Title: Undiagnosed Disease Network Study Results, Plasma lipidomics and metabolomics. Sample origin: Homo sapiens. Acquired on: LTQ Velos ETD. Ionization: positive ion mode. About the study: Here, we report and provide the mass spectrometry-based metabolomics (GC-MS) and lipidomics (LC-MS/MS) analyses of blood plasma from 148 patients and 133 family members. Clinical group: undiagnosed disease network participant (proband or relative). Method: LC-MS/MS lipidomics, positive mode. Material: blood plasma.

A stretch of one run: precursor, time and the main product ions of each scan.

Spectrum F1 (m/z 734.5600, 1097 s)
• 183.985   1000
• 185.015   288
• 685.009   279
• 186.017   114
• 239.071   21
• 237.108   17

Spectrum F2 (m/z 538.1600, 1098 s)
• 283.048   1000
• 281.050   916
• 417.033   699
• 149.044   568
• 301.058   434
• 282.051   428
• 147.065   388
• 299.061   382
• 343.015   227
• 328.962   209
• 300.061   173
• 151.041   154
• 221.084   141
• 346.973   139
• 223.066   124
• 149.062   104
• 416.036   102
• 415.034   89
• 341.017   87
• 326.963   84
• 361.026   76
• 150.043   75

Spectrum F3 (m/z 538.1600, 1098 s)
• 521.090   1000
• 505.055   448
• 283.040   159
• 520.403   124
• 281.039   123
• 282.099   67
• 504.152   33
• 299.048   22
• 301.012   20
• 300.134   14

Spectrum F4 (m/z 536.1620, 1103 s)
• 281.050   1000
• 415.036   445
• 299.061   416
• 149.044   333
• 147.065   211
• 341.017   161
• 326.965   146
• 221.084   131
• 223.063   98
• 344.975   94
• 359.027   56
• 503.107   31
• 355.069   27
• 239.094   26
• 167.055   23
• 225.043   19
• 207.032   18
• 297.082   15

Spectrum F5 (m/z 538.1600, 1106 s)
• 283.048   1000
• 281.050   884
• 417.034   817
• 149.044   554
• 301.058   428
• 282.051   421
• 147.065   387
• 299.060   345
• 343.015   232
• 151.041   171
• 328.962   168
• 300.061   158
• 221.084   143
• 416.036   123
• 346.972   118
• 223.066   108
• 341.017   101
• 415.035   100
• 149.062   100
• 326.964   95
• 361.025   80
• 344.977   68

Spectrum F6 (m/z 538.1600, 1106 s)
• 521.099   1000
• 505.042   486
• 283.061   161
• 281.091   110
• 520.281   79
• 282.072   62
• 301.070   18
• 299.160   16

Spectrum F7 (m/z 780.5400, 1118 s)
• 597.484   1000
• 721.476   710
• 146.981   585
• 780.550   429
• 575.501   287
• 465.238   36
• 502.328   12
• 150.132   11
• 312.060   11
• 341.030   11
• 765.460   10

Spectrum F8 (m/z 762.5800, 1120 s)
• 184.073   1000
• 186.077   477
• 185.077   442
• 187.081   101
• 124.999   40
• 188.081   15
• 127.004   14

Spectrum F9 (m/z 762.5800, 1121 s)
• 184.018   1000
• 185.013   501
• 186.034   449
• 187.048   115
• 188.060   15
• 499.364   15

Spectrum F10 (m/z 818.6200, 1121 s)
• 184.086   1000
• 760.434   757
• 780.482   363
• 781.521   163
• 677.601   94
• 633.711   28
• 632.587   27
• 656.923   13
• 502.249   11
• 542.421   11
• 671.559   11

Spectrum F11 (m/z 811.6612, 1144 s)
• 184.015   1000
• 753.561   673
• 185.058   244
• 186.073   82
• 526.348   16
• 725.317   10

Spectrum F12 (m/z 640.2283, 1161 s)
• 236.989   1000
• 310.996   136
• 371.019   115
• 384.989   52
• 354.992   36
• 459.074   36
• 207.067   34
• 369.015   20
• 519.093   19
• 533.101   18
• 444.993   17
• 222.985   15

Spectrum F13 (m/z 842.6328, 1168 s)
• 784.497   1000
• 783.544   273
• 657.614   230
• 184.059   173
• 810.639   114
• 458.416   69
• 782.829   64
• 818.693   41
• 701.491   39
• 656.586   34
• 785.213   33
• 655.717   32
• 504.391   27
• 807.525   26
• 550.374   23
• 462.366   23
• 560.343   21
• 806.414   20
• 528.357   20
• 791.503   19
• 824.503   19
• 744.559   15

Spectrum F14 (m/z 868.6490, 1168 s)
• 810.585   1000
• 808.551   125
• 809.565   85
• 528.492   46
• 683.620   31
• 529.455   23
• 806.634   23
• 816.356   21
• 585.526   17
• 462.513   15
• 851.907   15
• 705.449   13
• 685.490   13
• 500.315   12
• 504.405   12
• 797.583   12
• 464.439   11
• 584.419   11
• 850.471   11

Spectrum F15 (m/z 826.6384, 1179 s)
• 184.073   1000
• 146.982   81
• 731.016   57
• 521.767   56
• 319.062   54
• 250.017   51
• 601.058   49
• 225.133   47
• 262.134   45
• 209.172   43

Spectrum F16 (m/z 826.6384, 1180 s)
• 768.583   1000
• 767.424   565
• 183.955   498
• 808.525   341
• 641.555   251
• 794.519   209
• 646.573   180
• 464.274   173
• 462.310   157
• 796.539   154
• 650.732   149
• 790.522   136
• 629.699   107
• 793.851   101
• 546.432   87
• 807.578   81
• 681.530   77
• 631.532   75
• 627.584   61
• 764.534   61
• 783.292   58
• 747.389   56

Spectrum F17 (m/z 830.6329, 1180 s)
• 184.073   1000
• 647.561   603
• 146.981   157
• 771.557   140
• 185.076   123
• 646.547   76
• 124.999   32
• 132.089   22
• 785.469   21
• 414.911   20
• 464.346   19
• 597.030   19
• 457.456   18
• 227.747   18
• 257.024   18
• 201.014   17
• 358.161   17

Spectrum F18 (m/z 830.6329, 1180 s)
• 771.481   1000
• 772.501   260
• 647.450   104
• 184.037   102
• 770.668   94
• 504.320   47
• 794.554   35
• 790.459   33
• 502.368   27
• 812.811   23
• 645.634   22
• 791.624   18
• 646.651   17
• 743.078   17
• 798.507   15
• 764.617   15
• 184.987   14
• 689.578   14
• 795.539   13

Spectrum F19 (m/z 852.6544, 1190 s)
• 794.595   1000
• 793.421   599
• 478.440   206
• 797.556   185
• 792.540   176
• 735.541   137
• 688.214   131
• 184.037   122
• 490.375   109
• 834.581   109
• 669.508   96
• 711.306   91
• 550.415   86
• 799.624   84
• 709.857   76
• 489.322   74
• 806.229   66
• 835.640   64
• 506.341   61
• 526.424   57
• 692.690   52
• 817.582   51

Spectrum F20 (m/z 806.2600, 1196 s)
• 237.079   1000
• 238.080   269
• 239.075   267
• 184.073   73
• 311.097   58
• 163.060   32
• 207.068   25
• 313.095   24
• 223.064   23
• 623.500   22
• 312.098   21
• 146.982   14
• 221.084   11
• 281.050   10

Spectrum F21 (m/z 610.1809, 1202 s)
• 355.069   1000
• 221.084   330
• 281.051   229
• 400.984   167
• 266.999   154
• 285.009   151
• 149.045   118
• 415.036   110
• 299.061   94
• 147.065   76
• 239.095   65
• 326.965   36
• 418.995   31
• 344.976   26
• 489.055   26
• 225.042   15
• 341.017   13
• 207.032   12
• 339.038   11

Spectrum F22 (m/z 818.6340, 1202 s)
• 760.560   1000
• 184.054   234
• 759.552   184
• 677.616   46
• 578.586   22
• 758.768   20
• 526.552   14
• 761.255   11
• 504.321   11
• 801.631   10
• 478.310   10

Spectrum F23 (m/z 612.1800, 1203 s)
• 357.067   1000
• 355.069   680
• 356.070   479
• 221.084   435
• 402.982   227
• 281.050   216
• 149.044   196
• 223.080   169
• 283.048   159
• 266.998   159
• 285.009   157
• 417.034   147
• 147.065   121
• 282.051   116
• 268.995   110
• 287.006   107
• 222.085   106
• 299.061   96
• 400.983   80
• 286.009   71
• 267.999   69
• 239.095   69

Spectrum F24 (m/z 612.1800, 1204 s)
• 357.029   1000
• 355.028   590
• 356.056   429
• 579.045   79
• 221.035   56
• 373.029   48
• 595.043   45
• 282.991   42
• 281.024   38
• 371.046   27
• 372.090   27
• 269.047   25
• 267.036   25
• 282.018   21
• 417.068   20
• 222.120   20
• 223.135   19
• 414.998   12
• 268.032   12
• 299.011   10

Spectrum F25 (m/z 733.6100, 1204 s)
• 184.073   1000
• 185.076   267
• 186.077   106
• 124.999   17

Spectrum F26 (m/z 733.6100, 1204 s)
• 184.026   1000
• 185.039   314
• 715.497   139
• 186.075   138

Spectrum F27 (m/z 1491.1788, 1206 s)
• 943.519   1000
• 760.515   785
• 731.518   532
• 774.563   96
• 745.514   28
• 713.568   22
• 944.263   18
• 914.585   14
• 884.618   13
• 1432.142   11
• 863.694   11

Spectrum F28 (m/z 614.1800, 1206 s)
• 357.067   1000
• 359.064   625
• 358.067   450
• 223.080   326
• 221.084   283
• 356.070   267
• 283.048   236
• 355.069   224
• 149.044   179
• 404.978   167
• 268.995   162
• 222.084   136
• 287.006   127
• 147.065   122
• 281.050   120
• 402.980   114
• 419.031   95
• 403.982   87
• 285.008   86
• 417.032   85
• 301.058   84
• 266.997   83

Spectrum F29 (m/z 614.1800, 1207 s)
• 357.001   1000
• 358.989   679
• 358.001   471
• 356.027   252
• 355.084   198
• 581.090   94
• 282.988   60
• 372.982   57
• 223.011   53
• 375.005   51
• 597.058   50
• 221.046   40
• 222.105   30
• 268.920   28
• 374.053   26
• 284.921   23
• 281.068   21
• 371.910   16
• 268.023   15
• 284.007   15
• 419.002   15
• 580.421   14

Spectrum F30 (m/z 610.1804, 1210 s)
• 355.069   1000
• 221.084   339
• 281.051   237
• 400.984   174
• 266.998   165
• 285.009   150
• 149.045   124
• 415.036   104
• 299.061   100
• 147.065   80
• 239.094   64
• 326.965   36
• 418.995   29
• 344.976   24
• 489.054   23
• 341.018   14
• 225.042   13
• 339.038   13
• 207.032   12
